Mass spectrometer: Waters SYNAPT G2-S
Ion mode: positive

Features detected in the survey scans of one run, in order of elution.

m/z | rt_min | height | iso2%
370.218 | 5.45 | 1.1e3 | -
218.926 | 5.45 | 9.5e2 | -
614.263 | 5.45 | 8.4e2 | -
237.932 | 5.45 | 5.2e2 | -
149.023 | 5.45 | 5.0e2 | -
223.092 | 5.50 | 2.9e3 | -
245.074 | 5.50 | 7.2e2 | -
237.935 | 5.50 | 5.5e2 | -
301.134 | 5.50 | 4.7e2 | -
107.048 | 5.58 | 1.2e3 | -
316.209 | 5.58 | 7.5e2 | -
109.064 | 5.58 | 5.1e2 | -
191.068 | 5.58 | 4.3e2 | -
248.048 | 5.64 | 1.3e3 | -
131.949 | 5.64 | 6.7e2 | -
229.083 | 5.72 | 1.2e3 | -
115.964 | 5.72 | 9.8e2 | -
431.123 | 5.72 | 4.7e2 | -
345.184 | 5.78 | 2.8e3 | -
589.304 | 5.78 | 1.6e3 | -
227.125 | 5.84 | 2.8e3 | -
415.153 | 5.84 | 8.0e2 | -
130.049 | 5.92 | 2.8e3 | -
425.174 | 5.92 | 2.8e3 | -
267.118 | 5.92 | 2.3e3 | -
363.212 | 5.92 | 1.6e3 | -
149.058 | 5.92 | 1.6e3 | -
475.187 | 5.92 | 6.6e2 | -
155.085 | 5.98 | 2.2e3 | -
293.169 | 5.98 | 2.0e3 | -
499.207 | 5.98 | 1.7e3 | -
236.166 | 5.98 | 1.3e3 | -
209.115 | 5.98 | 1.2e3 | -
153.067 | 5.98 | 1.1e3 | -
327.165 | 5.98 | 9.8e2 | -
289.140 | 5.98 | 8.9e2 | -
123.080 | 6.06 | 2.9e3 | -
187.110 | 6.06 | 2.7e3 | -
467.184 | 6.06 | 2.1e3 | -
159.079 | 6.06 | 1.1e3 | -
301.072 | 6.06 | 1.0e3 | -
427.153 | 6.12 | 3.2e3 | -
385.143 | 6.12 | 3.1e3 | -
207.100 | 6.12 | 2.2e3 | -
217.120 | 6.12 | 1.9e3 | -
168.101 | 6.12 | 1.7e3 | -
309.164 | 6.12 | 1.3e3 | -
596.252 | 6.12 | 1.2e3 | -
161.095 | 6.20 | 2.7e3 | -
471.214 | 6.20 | 2.4e3 | -
161.058 | 6.20 | 1.5e3 | -
235.092 | 6.20 | 1.3e3 | -
303.154 | 6.26 | 3.0e3 | -
363.175 | 6.26 | 2.9e3 | -
219.136 | 6.26 | 2.7e3 | -
163.147 | 6.26 | 2.6e3 | -
527.240 | 6.26 | 2.6e3 | -
305.133 | 6.32 | 2.5e3 | -
157.100 | 6.32 | 1.8e3 | -
281.186 | 6.32 | 1.6e3 | -
291.155 | 6.32 | 1.5e3 | -
152.061 | 6.32 | 1.4e3 | -
189.126 | 6.32 | 1.3e3 | -
351.211 | 6.32 | 1.1e3 | -
171.116 | 6.40 | 2.6e3 | -
301.138 | 6.40 | 2.5e3 | -
213.162 | 6.40 | 2.3e3 | -
128.061 | 6.40 | 2.1e3 | -
141.069 | 6.40 | 2.1e3 | -
197.131 | 6.40 | 2.0e3 | -
185.131 | 6.40 | 2.0e3 | -
129.068 | 6.40 | 1.9e3 | -
256.212 | 6.40 | 1.8e3 | -
165.069 | 6.40 | 1.4e3 | -
175.147 | 6.46 | 2.0e3 | -
487.244 | 6.46 | 1.7e3 | -
275.198 | 6.46 | 1.4e3 | -
351.174 | 6.46 | 1.4e3 | -
181.102 | 6.46 | 1.2e3 | -
395.201 | 6.55 | 3.0e3 | -
349.196 | 6.55 | 2.9e3 | -
393.220 | 6.55 | 2.7e3 | -
203.141 | 6.55 | 2.7e3 | -
323.180 | 6.55 | 2.7e3 | -
175.110 | 6.55 | 2.7e3 | -
205.120 | 6.55 | 2.7e3 | -
411.230 | 6.55 | 2.6e3 | -
353.190 | 6.55 | 2.6e3 | -
172.974 | 6.55 | 2.5e3 | -
377.190 | 6.55 | 2.5e3 | -
395.237 | 6.55 | 2.4e3 | -
503.256 | 6.55 | 2.4e3 | -
147.079 | 6.55 | 2.1e3 | -
335.181 | 6.55 | 2.1e3 | -
339.174 | 6.55 | 1.8e3 | -
409.215 | 6.55 | 1.8e3 | -
307.149 | 6.55 | 1.7e3 | -
232.995 | 6.55 | 1.5e3 | -
163.110 | 6.55 | 1.4e3 | -
215.141 | 6.55 | 1.4e3 | -
441.168 | 6.55 | 1.2e3 | -
373.196 | 6.55 | 1.1e3 | -
325.196 | 6.55 | 1.1e3 | -
247.167 | 6.61 | 3.2e3 | -
263.161 | 6.61 | 3.1e3 | -
449.173 | 6.61 | 3.0e3 | -
137.059 | 6.61 | 2.7e3 | -
109.100 | 6.61 | 2.6e3 | -
143.085 | 6.61 | 2.3e3 | -
535.245 | 6.61 | 2.1e3 | -
245.151 | 6.61 | 2.0e3 | -
553.254 | 6.61 | 1.8e3 | -
333.202 | 6.61 | 1.7e3 | -
121.064 | 6.61 | 1.7e3 | -
173.131 | 6.69 | 3.0e3 | -
393.186 | 6.69 | 2.3e3 | -
191.141 | 6.69 | 2.0e3 | -
249.146 | 6.69 | 1.9e3 | -
347.180 | 6.69 | 1.4e3 | -
231.135 | 6.75 | 3.1e3 | -
149.131 | 6.75 | 2.8e3 | -
193.120 | 6.75 | 2.5e3 | -
428.275 | 6.75 | 2.5e3 | -
307.186 | 6.75 | 2.2e3 | -
249.182 | 6.75 | 2.0e3 | -
379.206 | 6.75 | 1.6e3 | -
407.199 | 6.75 | 1.4e3 | -
539.276 | 6.75 | 1.3e3 | -
123.080 | 6.75 | 1.1e3 | -
497.229 | 6.75 | 1.0e3 | -
384.270 | 6.81 | 2.1e3 | -
371.254 | 6.81 | 1.1e3 | -
231.172 | 6.81 | 7.5e2 | -
373.269 | 6.89 | 3.1e3 | -
495.215 | 6.89 | 2.7e3 | -
303.193 | 6.89 | 1.7e3 | -
273.182 | 6.89 | 1.7e3 | -
354.131 | 6.89 | 1.6e3 | -
243.208 | 6.89 | 1.5e3 | -
561.334 | 6.89 | 1.5e3 | -
305.170 | 6.89 | 1.3e3 | -
261.182 | 6.89 | 1.3e3 | -
309.165 | 6.89 | 1.3e3 | -
251.198 | 6.89 | 1.3e3 | -
309.203 | 6.89 | 1.2e3 | -
389.190 | 6.89 | 9.6e2 | -
382.254 | 6.95 | 2.4e3 | -
281.224 | 6.95 | 1.7e3 | -
375.210 | 6.95 | 1.2e3 | -
239.161 | 7.03 | 3.1e3 | -
443.219 | 7.03 | 2.6e3 | -
199.146 | 7.03 | 2.2e3 | -
215.177 | 7.03 | 1.9e3 | -
233.188 | 7.03 | 1.4e3 | -
335.217 | 7.03 | 1.3e3 | -
541.291 | 7.03 | 1.2e3 | -
331.185 | 7.03 | 1.1e3 | -
233.151 | 7.09 | 2.9e3 | -
523.243 | 7.09 | 2.6e3 | -
567.270 | 7.09 | 2.3e3 | -
263.198 | 7.09 | 1.9e3 | -
459.194 | 7.09 | 1.2e3 | -
291.229 | 7.09 | 1.0e3 | -
493.235 | 7.09 | 8.9e2 | -
283.169 | 7.17 | 3.1e3 | -
397.304 | 7.17 | 1.6e3 | -
467.220 | 7.23 | 2.5e3 | -
527.313 | 7.23 | 9.7e2 | -
319.222 | 7.23 | 8.9e2 | -
417.145 | 7.23 | 6.0e2 | -
523.281 | 7.29 | 2.0e3 | -
140.068 | 7.29 | 1.4e3 | -
245.152 | 7.29 | 6.8e2 | -
491.218 | 7.29 | 4.8e2 | -
495.250 | 7.37 | 2.0e3 | -
419.238 | 7.37 | 1.0e3 | -
635.370 | 7.37 | 9.8e2 | -
515.219 | 7.37 | 9.6e2 | -
465.204 | 7.43 | 3.0e3 | -
419.199 | 7.43 | 2.8e3 | -
271.185 | 7.43 | 2.1e3 | -
441.182 | 7.43 | 1.5e3 | -
469.236 | 7.43 | 1.5e3 | -
551.277 | 7.51 | 1.4e3 | -
507.250 | 7.51 | 1.3e3 | -
457.274 | 7.51 | 7.4e2 | -
233.152 | 7.56 | 1.7e3 | -
149.022 | 7.56 | 9.3e2 | -
361.145 | 7.56 | 3.7e2 | -
537.297 | 7.64 | 2.9e3 | -
317.171 | 7.64 | 2.9e3 | -
531.249 | 7.64 | 1.0e3 | -
181.070 | 7.64 | 5.5e2 | -
497.267 | 7.64 | 5.4e2 | -
142.988 | 7.64 | 2.3e2 | -
101.957 | 7.64 | 2.3e2 | -
447.231 | 7.70 | 9.6e2 | -
471.252 | 7.70 | 9.0e2 | -
464.277 | 7.70 | 9.0e2 | -
371.157 | 7.70 | 4.2e2 | -
